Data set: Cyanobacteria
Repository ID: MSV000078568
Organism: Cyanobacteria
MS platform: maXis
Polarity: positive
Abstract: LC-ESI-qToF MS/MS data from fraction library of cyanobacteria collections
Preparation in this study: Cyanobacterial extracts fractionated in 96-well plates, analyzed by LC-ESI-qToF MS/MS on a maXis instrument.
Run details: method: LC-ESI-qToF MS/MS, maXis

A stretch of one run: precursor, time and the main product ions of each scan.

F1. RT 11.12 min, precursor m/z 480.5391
MZ & I \\
441.2969 & 999 \\
149.0220 & 991 \\
242.2861 & 767 \\
256.2648 & 646 \\
120.9884 & 500 \\
478.2750 & 500 \\
312.3307 & 474 \\
478.3166 & 457 \\
127.1501 & 448 \\
280.9019 & 439 \\
228.2756 & 431 \\
391.3988 & 414 \\
445.7037 & 396 \\
215.0921 & 370 \\
475.9870 & 370 \\
141.1661 & 362 \\
289.1786 & 353 \\
378.1492 & 353 \\
440.1429 & 353 \\
478.5385 & 353 \\
140.9477 & 345 \\
354.1555 & 327 \\

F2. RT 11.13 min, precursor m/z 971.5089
MZ & I \\
835.5544 & 999 \\
836.5575 & 479 \\
837.5663 & 355 \\
226.9534 & 143 \\
362.9286 & 135 \\
702.8535 & 118 \\
430.9183 & 91 \\
770.8416 & 91 \\
522.5934 & 85 \\
836.6595 & 82 \\
967.6160 & 77 \\
320.8518 & 75 \\
900.5838 & 73 \\
265.9649 & 68 \\
336.9328 & 65 \\
417.4598 & 65 \\
641.3448 & 63 \\
294.9414 & 62 \\
488.3949 & 61 \\
489.1779 & 59 \\
870.6420 & 59 \\
579.3155 & 57 \\

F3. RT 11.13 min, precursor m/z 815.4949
MZ & I \\
430.9291 & 999 \\
313.2737 & 834 \\
812.5602 & 792 \\
747.2802 & 741 \\
813.5325 & 741 \\
200.1015 & 731 \\
438.5040 & 679 \\
314.2734 & 669 \\
272.7059 & 659 \\
497.3074 & 618 \\
135.0024 & 587 \\
275.1976 & 587 \\
152.1162 & 576 \\
765.5775 & 566 \\
158.9621 & 545 \\
305.2126 & 545 \\
786.0111 & 545 \\
813.6708 & 545 \\
748.4982 & 525 \\
281.9366 & 515 \\
679.9204 & 515 \\
109.0991 & 505 \\

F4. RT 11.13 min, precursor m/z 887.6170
MZ & I \\
455.3147 & 999 \\
456.3176 & 324 \\
226.9510 & 151 \\
457.3166 & 138 \\
522.6035 & 109 \\
438.4941 & 107 \\
430.9139 & 91 \\
883.5478 & 90 \\
456.0118 & 87 \\
885.3475 & 86 \\
575.2673 & 81 \\
817.8551 & 78 \\
171.0061 & 77 \\
130.8505 & 75 \\
583.8807 & 71 \\
159.9696 & 68 \\
346.8547 & 68 \\
455.2640 & 67 \\
368.8860 & 65 \\
469.9422 & 65 \\
177.1261 & 64 \\
469.2825 & 64 \\

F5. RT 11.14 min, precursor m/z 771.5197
MZ & I \\
430.9155 & 999 \\
226.9529 & 808 \\
566.8889 & 486 \\
498.9002 & 470 \\
769.5244 & 452 \\
362.9304 & 379 \\
158.9620 & 348 \\
768.5325 & 254 \\
469.9193 & 238 \\
375.1954 & 191 \\
767.5117 & 183 \\
702.8619 & 175 \\
432.9390 & 160 \\
311.2574 & 157 \\
349.9968 & 154 \\
664.9432 & 154 \\
183.1774 & 149 \\
499.9038 & 149 \\
707.5021 & 149 \\
481.4678 & 146 \\
137.0934 & 141 \\
634.8830 & 141 \\

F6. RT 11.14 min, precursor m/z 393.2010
MZ & I \\
391.2023 & 999 \\
158.9697 & 837 \\
362.1837 & 725 \\
226.9534 & 693 \\
350.2574 & 661 \\
327.1917 & 644 \\
391.1078 & 644 \\
213.0719 & 628 \\
390.2898 & 628 \\
390.2545 & 612 \\
189.0320 & 596 \\
216.9228 & 580 \\
227.1886 & 548 \\

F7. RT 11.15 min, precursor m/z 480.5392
MZ & I \\
441.2982 & 999 \\
238.2615 & 539 \\
477.1644 & 517 \\
228.2344 & 449 \\
442.2944 & 421 \\
443.3022 & 387 \\
165.0167 & 303 \\
289.1957 & 292 \\
446.8010 & 281 \\
397.2782 & 275 \\
141.1699 & 269 \\
149.0303 & 269 \\
261.1377 & 269 \\
344.1071 & 269 \\
466.5111 & 269 \\
446.2838 & 264 \\
347.3553 & 258 \\
395.1673 & 258 \\
295.2054 & 253 \\
439.9633 & 253 \\
478.2920 & 247 \\
242.2862 & 241 \\

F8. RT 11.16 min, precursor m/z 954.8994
MZ & I \\
522.5986 & 999 \\
523.6004 & 458 \\
265.9666 & 118 \\
525.6182 & 114 \\
226.9465 & 87 \\
524.6043 & 85 \\
158.9645 & 74 \\
430.9189 & 73 \\
440.7988 & 72 \\
457.3302 & 61 \\
905.4360 & 61 \\
816.5615 & 60 \\
362.9262 & 59 \\
785.4985 & 59 \\
811.5518 & 59 \\
345.0046 & 57 \\
284.9986 & 56 \\
634.8766 & 56 \\
271.0788 & 55 \\
331.2308 & 55 \\
375.1414 & 53 \\
309.3492 & 52 \\

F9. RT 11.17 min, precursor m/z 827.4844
MZ & I \\
791.5257 & 999 \\
792.5267 & 481 \\
535.2842 & 186 \\
825.5527 & 170 \\
226.9512 & 148 \\
763.5471 & 130 \\
259.1954 & 112 \\
793.5387 & 112 \\
349.2766 & 109 \\
313.2907 & 100 \\
480.2669 & 89 \\
119.0829 & 87 \\
624.8680 & 87 \\
227.1349 & 85 \\
458.2186 & 85 \\
265.9678 & 83 \\
354.8890 & 83 \\
297.2180 & 81 \\
479.2671 & 81 \\
778.5413 & 81 \\
430.9240 & 78 \\
790.5397 & 78 \\

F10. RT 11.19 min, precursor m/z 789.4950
MZ & I \\
749.5580 & 999 \\
713.5349 & 331 \\
787.5114 & 324 \\
731.5477 & 254 \\
659.5032 & 174 \\
677.5153 & 143 \\
533.2698 & 136 \\
750.5648 & 134 \\
641.4996 & 113 \\
226.9499 & 97 \\
695.5269 & 90 \\
714.5396 & 73 \\
109.1074 & 65 \\
495.2990 & 64 \\
229.1971 & 62 \\
313.2738 & 61 \\
732.5467 & 60 \\
722.4808 & 59 \\
361.3051 & 54 \\
511.4064 & 54 \\
678.5054 & 54 \\
158.9671 & 53 \\

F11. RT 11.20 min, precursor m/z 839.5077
MZ & I \\
771.5350 & 999 \\
226.9533 & 516 \\
772.5380 & 470 \\
835.5530 & 408 \\
836.5591 & 301 \\
837.5571 & 263 \\
430.9137 & 239 \\
566.8871 & 239 \\
634.8731 & 200 \\
158.9651 & 196 \\
605.8922 & 152 \\
773.5393 & 140 \\
294.9378 & 129 \\
702.8545 & 114 \\
268.9372 & 110 \\
333.9665 & 105 \\
228.9632 & 90 \\
772.8740 & 90 \\
129.9861 & 88 \\
771.2929 & 88 \\
621.4225 & 86 \\
681.5764 & 86 \\

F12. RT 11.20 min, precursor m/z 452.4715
MZ & I \\
156.1375 & 999 \\
383.2269 & 999 \\
315.1642 & 876 \\
365.1391 & 876 \\
318.8662 & 859 \\
379.6868 & 859 \\
450.3573 & 788 \\
315.0901 & 771 \\
450.2476 & 771 \\
343.7232 & 753 \\
392.2850 & 753 \\
276.1602 & 736 \\
313.3302 & 736 \\
200.1994 & 718 \\
450.1884 & 718 \\
315.0265 & 701 \\
428.2897 & 701 \\
204.9518 & 666 \\
223.0964 & 613 \\

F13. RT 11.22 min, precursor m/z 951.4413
MZ & I \\
747.4977 & 999 \\
748.4998 & 521 \\
522.5942 & 472 \\
905.4568 & 410 \\
523.5969 & 408 \\
749.5050 & 179 \\
947.5901 & 143 \\
226.9515 & 120 \\
770.4791 & 118 \\
469.2779 & 109 \\
519.2982 & 99 \\
559.3190 & 98 \\
951.4525 & 97 \\
560.2778 & 89 \\
949.4795 & 89 \\
265.9660 & 88 \\
158.9622 & 86 \\
524.5838 & 86 \\
906.4565 & 86 \\
559.2843 & 85 \\
509.2690 & 84 \\
769.4783 & 81 \\

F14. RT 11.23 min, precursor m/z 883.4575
MZ & I \\
747.4991 & 999 \\
748.5030 & 571 \\
469.2718 & 183 \\
749.5044 & 158 \\
455.3113 & 104 \\
519.2928 & 79 \\
750.4996 & 54 \\
456.3196 & 49 \\
469.3266 & 45 \\
520.3135 & 41 \\

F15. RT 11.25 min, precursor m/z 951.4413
MZ & I \\
747.4953 & 999 \\
748.5045 & 460 \\
522.5916 & 299 \\
905.4481 & 237 \\
523.5928 & 226 \\
749.5095 & 189 \\
947.5832 & 157 \\
769.4810 & 156 \\
559.2755 & 143 \\
906.4597 & 142 \\
226.9487 & 132 \\
299.0681 & 114 \\
449.4064 & 114 \\
948.6441 & 112 \\
509.2556 & 106 \\
905.5735 & 104 \\
469.2711 & 98 \\
519.2891 & 94 \\
510.2664 & 92 \\
348.2222 & 90 \\
949.6340 & 83 \\
259.0734 & 81 \\

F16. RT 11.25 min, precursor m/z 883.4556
MZ & I \\
747.5005 & 999 \\
748.5023 & 606 \\
469.2770 & 133 \\
750.5104 & 84 \\
749.5046 & 82 \\
881.5887 & 42 \\
747.7293 & 41 \\

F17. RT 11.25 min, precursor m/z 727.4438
MZ & I \\
285.2437 & 999 \\
563.4643 & 725 \\
286.2451 & 536 \\
335.2569 & 426 \\
707.4980 & 302 \\
261.2229 & 278 \\
545.4555 & 278 \\
546.4543 & 257 \\
336.2606 & 248 \\
564.4705 & 225 \\
497.3113 & 199 \\
689.4916 & 185 \\
196.1493 & 182 \\
262.2223 & 182 \\
155.0921 & 168 \\
708.5045 & 168 \\
253.2048 & 143 \\
187.8568 & 133 \\
193.1181 & 133 \\
125.1018 & 129 \\
287.2453 & 129 \\
660.4901 & 129 \\

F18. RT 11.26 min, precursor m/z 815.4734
MZ & I \\
747.5026 & 999 \\
748.5027 & 608 \\
749.5078 & 149 \\
469.2784 & 77 \\
769.4843 & 61 \\
519.2931 & 49 \\

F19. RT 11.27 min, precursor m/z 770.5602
MZ & I \\
770.5692 & 999 \\
335.2537 & 291 \\
336.2571 & 236 \\
293.2254 & 196 \\
501.2112 & 189 \\
683.1140 & 178 \\
766.6110 & 171 \\
134.0975 & 167 \\
233.2266 & 167 \\
337.2064 & 167 \\
159.1174 & 164 \\
395.6888 & 164 \\
271.1504 & 153 \\
287.1518 & 153 \\
768.5427 & 153 \\
261.2112 & 149 \\
121.0670 & 145 \\
343.8593 & 145 \\
212.1431 & 142 \\
475.2662 & 138 \\
564.4800 & 138 \\
606.7684 & 138 \\

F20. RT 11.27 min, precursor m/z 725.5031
MZ & I \\
285.2430 & 999 \\
563.4668 & 319 \\
335.2626 & 310 \\
545.4553 & 307 \\
261.2208 & 210 \\
461.2883 & 180 \\
685.4249 & 163 \\
725.5107 & 163 \\
336.2593 & 144 \\
547.4614 & 144 \\
286.2466 & 134 \\
187.1543 & 127 \\
149.1370 & 125 \\
708.5128 & 109 \\
431.0979 & 97 \\
690.4970 & 95 \\
200.0984 & 92 \\
286.1850 & 90 \\
498.3299 & 90 \\
671.4842 & 87 \\
167.1035 & 85 \\
205.1253 & 85 \\

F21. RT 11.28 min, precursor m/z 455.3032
MZ & I \\
452.4797 & 999 \\
453.4882 & 562 \\
453.2453 & 442 \\
453.2919 & 393 \\
452.2663 & 313 \\
211.2197 & 293 \\
453.2082 & 278 \\
453.3809 & 254 \\
115.0724 & 239 \\
229.2511 & 234 \\
253.1104 & 229 \\
329.1766 & 229 \\
345.2220 & 224 \\
330.0833 & 219 \\
243.0854 & 209 \\
316.1890 & 204 \\
335.2873 & 204 \\
289.0802 & 194 \\
414.2418 & 194 \\
453.7919 & 194 \\
435.3302 & 184 \\
452.3837 & 184 \\

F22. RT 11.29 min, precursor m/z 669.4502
MZ & I \\
667.4012 & 999 \\
272.2028 & 203 \\
136.1279 & 191 \\
667.4916 & 163 \\
250.1465 & 150 \\
269.1683 & 150 \\
243.1751 & 147 \\
330.2456 & 147 \\
538.3655 & 147 \\
251.1292 & 144 \\
430.2840 & 141 \\
158.9667 & 138 \\
599.8477 & 138 \\
666.4644 & 135 \\
585.8232 & 132 \\
633.3266 & 132 \\
667.2776 & 132 \\
430.9033 & 128 \\
514.7936 & 128 \\
380.2289 & 125 \\
494.8876 & 122 \\
665.5005 & 122 \\

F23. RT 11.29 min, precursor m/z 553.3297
MZ & I \\
497.2787 & 999 \\
551.3567 & 835 \\
498.2790 & 461 \\
550.6279 & 133 \\
441.2133 & 101 \\
515.2933 & 100 \\
509.5536 & 95 \\
532.4674 & 81 \\
508.5424 & 80 \\
441.0774 & 75 \\
551.6242 & 73 \\
442.2199 & 69 \\
502.4630 & 64 \\
403.2958 & 60 \\
499.4037 & 60 \\
551.2808 & 60 \\
530.3484 & 59 \\
506.5342 & 56 \\
529.0113 & 53 \\
469.2038 & 50 \\
482.2747 & 50 \\
467.2234 & 49 \\

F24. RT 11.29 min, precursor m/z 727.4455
MZ & I \\
335.2593 & 999 \\
685.4355 & 934 \\
285.2438 & 743 \\
545.4614 & 725 \\
563.4609 & 525 \\
686.4385 & 339 \\
261.2237 & 330 \\
725.3967 & 293 \\
216.9192 & 274 \\
366.2835 & 269 \\
174.1566 & 265 \\
348.2448 & 260 \\
308.2155 & 256 \\
355.2440 & 256 \\
147.1148 & 251 \\
229.1604 & 251 \\
564.4851 & 246 \\
658.3851 & 246 \\
262.2183 & 242 \\
219.1726 & 232 \\
362.9213 & 232 \\
252.0444 & 228 \\

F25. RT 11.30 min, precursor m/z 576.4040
MZ & I \\
475.2947 & 999 \\
363.1730 & 743 \\
520.3528 & 658 \\
251.0455 & 512 \\
476.3034 & 491 \\
307.1096 & 479 \\
521.3612 & 337 \\
364.1795 & 321 \\
573.3455 & 246 \\
308.1151 & 211 \\
419.2323 & 191 \\
576.4023 & 170 \\
522.3603 & 162 \\
574.3818 & 140 \\
391.1539 & 132 \\
573.4157 & 116 \\
574.8472 & 102 \\
520.5680 & 95 \\
556.3322 & 95 \\
184.0693 & 91 \\
518.3571 & 91 \\
343.2172 & 87 \\

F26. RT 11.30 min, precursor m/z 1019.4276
MZ & I \\
747.5009 & 999 \\
748.4998 & 697 \\
769.4814 & 307 \\
749.5074 & 281 \\
973.4459 & 245 \\
771.5065 & 206 \\
509.2660 & 191 \\
559.2728 & 180 \\
974.4420 & 127 \\
319.2244 & 101 \\
355.2492 & 94 \\
660.8021 & 86 \\
297.0842 & 83 \\
840.4659 & 81 \\
1015.6918 & 81 \\
943.7978 & 79 \\
337.1256 & 78 \\
606.9000 & 78 \\
610.3557 & 78 \\
770.4838 & 78 \\
1017.6848 & 78 \\
698.4453 & 76 \\

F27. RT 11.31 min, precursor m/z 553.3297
MZ & I \\
497.2779 & 999 \\
551.3544 & 707 \\
498.2859 & 251 \\
265.9667 & 124 \\
509.5475 & 122 \\
551.6372 & 122 \\
550.6281 & 120 \\
551.4973 & 84 \\
141.0535 & 78 \\
364.1766 & 76 \\
499.2835 & 74 \\
271.1566 & 73 \\
426.2483 & 73 \\
441.2191 & 72 \\
550.5872 & 72 \\
508.5420 & 63 \\
215.0855 & 62 \\
532.5356 & 62 \\
533.4774 & 62 \\
550.7236 & 62 \\
417.2306 & 61 \\
213.0129 & 59 \\

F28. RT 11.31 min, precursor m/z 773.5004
MZ & I \\
771.5244 & 999 \\
769.5208 & 544 \\
226.9535 & 419 \\
770.5245 & 405 \\
495.2951 & 376 \\
430.9124 & 196 \\
519.2933 & 189 \\
496.2949 & 138 \\
362.9286 & 133 \\
243.0830 & 112 \\
498.8973 & 95 \\
520.2987 & 95 \\
634.8798 & 94 \\
497.2940 & 80 \\
469.9170 & 77 \\
102.9935 & 75 \\
108.0765 & 74 \\
771.6498 & 74 \\
498.3211 & 71 \\
566.8936 & 70 \\
770.8633 & 68 \\
158.9638 & 67 \\

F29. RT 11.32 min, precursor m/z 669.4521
MZ & I \\
226.9549 & 999 \\
362.9282 & 961 \\
667.4004 & 892 \\
666.9760 & 561 \\
158.9638 & 554 \\
666.4529 & 484 \\
265.9752 & 446 \\
538.4105 & 446 \\
666.4210 & 430 \\
44.9932 & 415 \\
430.9125 & 407 \\
431.9108 & 407 \\
658.9665 & 384 \\
301.7178 & 369 \\
136.1115 & 361 \\
113.0957 & 346 \\
237.1285 & 346 \\
122.0957 & 338 \\
311.2975 & 338 \\
587.5961 & 338 \\
230.0706 & 330 \\
667.0302 & 330 \\

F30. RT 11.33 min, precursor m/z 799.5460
MZ & I \\
226.9512 & 999 \\
795.5521 & 620 \\
158.9683 & 514 \\
797.4653 & 508 \\
227.2023 & 497 \\
797.5145 & 475 \\
797.5690 & 458 \\
430.9135 & 408 \\
727.4700 & 391 \\
175.1529 & 302 \\
699.4808 & 285 \\
322.2242 & 279 \\
432.3329 & 274 \\
728.7167 & 274 \\
785.5900 & 274 \\
495.3120 & 268 \\
498.8966 & 268 \\
377.2701 & 262 \\
466.5264 & 262 \\
644.3743 & 262 \\
159.1196 & 257 \\
346.9053 & 257 \\
